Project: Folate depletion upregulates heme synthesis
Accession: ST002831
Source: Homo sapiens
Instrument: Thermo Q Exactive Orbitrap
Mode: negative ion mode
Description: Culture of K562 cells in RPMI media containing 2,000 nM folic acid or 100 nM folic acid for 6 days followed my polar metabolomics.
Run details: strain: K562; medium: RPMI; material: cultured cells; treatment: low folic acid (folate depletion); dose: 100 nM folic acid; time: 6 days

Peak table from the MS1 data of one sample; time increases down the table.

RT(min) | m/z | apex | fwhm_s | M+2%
1.93 | 452.083 | 7.8e4 | 11 | -
1.93 | 554.310 | 7.5e4 | 15 | -
1.93 | 500.105 | 7.4e4 | 13 | -
1.95 | 396.057 | 8.7e4 | 19 | -
1.97 | 330.083 | 7.6e5 | 10 | -
1.97 | 399.104 | 5.7e5 | 11 | -
1.97 | 370.078 | 5.3e5 | 18 | -
1.97 | 214.012 | 4.3e5 | 9 | -
1.97 | 201.040 | 4.0e5 | 11 | -
1.97 | 317.087 | 3.4e5 | 6 | -
1.97 | 337.067 | 3.3e5 | 16 | -
1.97 | 264.051 | 3.2e5 | 10 | -
1.97 | 375.057 | 2.8e5 | 11 | -
1.97 | 341.051 | 2.4e5 | 10 | -
1.97 | 285.061 | 2.4e5 | 12 | -
1.97 | 153.019 | 2.0e5 | 11 | -
1.97 | 290.088 | 1.9e5 | 9 | -
1.97 | 428.083 | 1.9e5 | 26 | -
1.97 | 353.051 | 1.8e5 | 10 | -
1.97 | 326.088 | 1.8e5 | 23 | -
1.97 | 504.099 | 1.7e5 | 14 | -
1.97 | 412.088 | 1.5e5 | 18 | -
1.97 | 368.099 | 1.4e5 | 11 | -
1.97 | 253.035 | 1.3e5 | 23 | -
1.97 | 184.001 | 1.3e5 | 9 | -
1.97 | 96.977 | 1.2e5 | 61 | -
1.97 | 307.057 | 1.2e5 | 18 | -
1.97 | 149.009 | 1.1e5 | 9 | -
1.97 | 293.041 | 9.1e4 | 15 | -
1.97 | 339.036 | 8.4e4 | 9 | -
1.97 | 410.073 | 7.8e4 | 17 | -
1.97 | 470.094 | 7.8e4 | 19 | -
1.97 | 379.115 | 7.5e4 | 9 | -
1.97 | 249.032 | 7.2e4 | 5 | -
1.98 | 333.091 | 2.2e5 | 9 | -
1.98 | 384.057 | 1.6e5 | 33 | -
1.98 | 325.056 | 1.2e5 | 13 | -
1.98 | 415.099 | 8.9e4 | 13 | -
2.00 | 170.046 | 6.4e5 | 9 | -
2.00 | 295.057 | 4.6e5 | 10 | -
